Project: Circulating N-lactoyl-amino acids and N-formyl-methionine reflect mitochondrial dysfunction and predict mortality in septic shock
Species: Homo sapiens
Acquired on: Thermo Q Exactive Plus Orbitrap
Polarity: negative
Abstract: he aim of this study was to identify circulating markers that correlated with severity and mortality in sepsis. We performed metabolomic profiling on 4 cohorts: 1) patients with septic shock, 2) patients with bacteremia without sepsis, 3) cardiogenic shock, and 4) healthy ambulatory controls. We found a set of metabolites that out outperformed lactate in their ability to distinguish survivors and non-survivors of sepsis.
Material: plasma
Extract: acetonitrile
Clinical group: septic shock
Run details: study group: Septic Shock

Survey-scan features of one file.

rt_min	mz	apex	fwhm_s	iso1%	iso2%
2.12	857.519	3.8e4	7	-	-
2.12	265.978	3.8e4	10	-	-
2.12	220.767	3.8e4	16	-	-
2.12	286.740	3.8e4	13	-	-
2.12	417.052	3.7e4	14	-	-
2.12	329.658	3.1e4	10	-	-
2.12	450.032	2.6e4	12	-	-
2.12	529.181	2.6e4	11	-	-
2.14	184.823	5.3e5	12	-	-
2.14	180.827	5.3e5	12	-	-
2.14	71.014	3.5e5	16	-	-
2.14	99.020	1.1e5	63	-	-
2.14	179.844	9.1e4	16	-	-
2.14	181.842	8.4e4	16	-	-
2.14	391.286	8.1e4	26	-	-
2.14	231.135	7.8e4	13	-	-
2.14	200.797	6.8e4	11	-	-
2.14	177.870	5.9e4	8	-	-
2.14	196.801	5.8e4	12	-	-
2.14	216.898	4.8e4	8	-	-
2.14	861.549	4.4e4	11	-	-
2.14	176.850	4.3e4	16	-	-
2.14	245.764	4.1e4	13	-	-
2.14	426.055	3.9e4	25	-	-
2.14	284.733	3.7e4	10	-	-
2.14	447.066	3.6e4	10	-	-
2.14	266.919	3.5e4	10	-	-
2.14	396.118	3.4e4	23	-	-
2.14	369.930	3.4e4	10	-	-
2.14	500.045	3.3e4	13	-	-
2.14	298.685	3.1e4	8	-	-
2.16	151.040	4.0e5	24	10	-
2.16	398.135	3.0e5	35	24	-
2.16	375.605	2.6e5	11	-	-
2.16	100.004	2.2e5	19	-	-
2.16	373.607	1.9e5	12	-	-
2.16	377.603	1.7e5	12	-	-
2.16	294.688	7.1e4	10	-	-
2.16	296.687	6.8e4	11	-	-
2.16	396.161	6.2e4	31	-	-
2.16	207.051	5.9e4	13	-	-
2.16	604.281	5.2e4	16	-	-
2.16	678.158	5.0e4	10	-	-
2.16	178.848	3.8e4	14	-	-
2.16	331.656	3.4e4	12	-	-
2.16	175.872	3.3e4	6	-	-
2.16	220.926	3.2e4	10	-	-
2.16	600.248	3.1e4	11	-	-
2.16	218.928	3.0e4	8	-	-
2.16	676.160	2.9e4	10	-	-
2.16	498.047	2.9e4	13	-	-
2.16	142.923	2.7e4	7	-	-
2.18	574.252	3.4e5	14	27	88
2.18	131.071	2.6e5	4	-	-
2.18	303.681	8.7e4	16	-	-
2.18	357.102	7.0e4	23	-	-
2.18	243.766	6.9e4	14	-	-
2.18	371.609	6.8e4	11	-	-
2.18	257.078	6.2e4	14	-	-
2.18	388.982	4.9e4	13	-	-
2.18	602.286	4.6e4	13	-	-
2.18	286.731	4.2e4	10	-	-
2.18	213.079	4.2e4	80	-	-
2.18	379.601	3.8e4	12	-	-
2.18	622.252	3.7e4	10	-	-
2.18	176.905	3.2e4	12	-	-
2.18	102.056	2.9e4	7	-	-
2.20	73.030	6.1e5	103	-	-
2.20	72.993	3.6e5	18	-	-
2.20	232.975	1.9e5	12	-	-
2.20	230.978	1.8e5	11	-	-
2.20	301.940	6.4e4	17	-	-
2.20	659.190	5.9e4	13	44	-
2.20	160.922	4.5e4	17	-	-
2.20	226.956	4.4e4	10	-	-
2.20	600.269	4.2e4	12	-	-
2.20	449.082	4.1e4	14	-	-
2.20	80.920	4.0e4	12	-	-
2.20	228.954	3.9e4	13	-	-
2.20	241.768	3.6e4	12	-	-
2.20	176.002	3.6e4	14	-	-
2.20	833.519	3.3e4	10	-	-
2.20	604.360	2.8e4	28	-	-
2.22	211.073	7.6e5	12	-	-
2.22	222.765	9.0e4	17	-	-
2.22	80.920	8.8e4	8	-	-
2.22	657.193	7.7e4	12	-	-
2.22	301.683	7.7e4	14	-	-
2.22	105.038	7.6e4	47	-	-
2.22	305.679	5.1e4	13	-	-
2.22	136.878	4.5e4	19	-	-
2.22	132.067	2.7e4	7	-	-
2.24	583.382	1.9e5	31	19	-
2.24	368.108	1.2e5	20	26	-
2.24	303.938	6.1e4	17	-	-
2.24	390.979	5.1e4	11	-	-
2.24	197.057	5.1e4	13	-	-
2.24	602.264	3.9e4	13	-	-
2.24	392.995	3.0e4	6	-	-
2.26	194.035	1.3e5	23	-	-
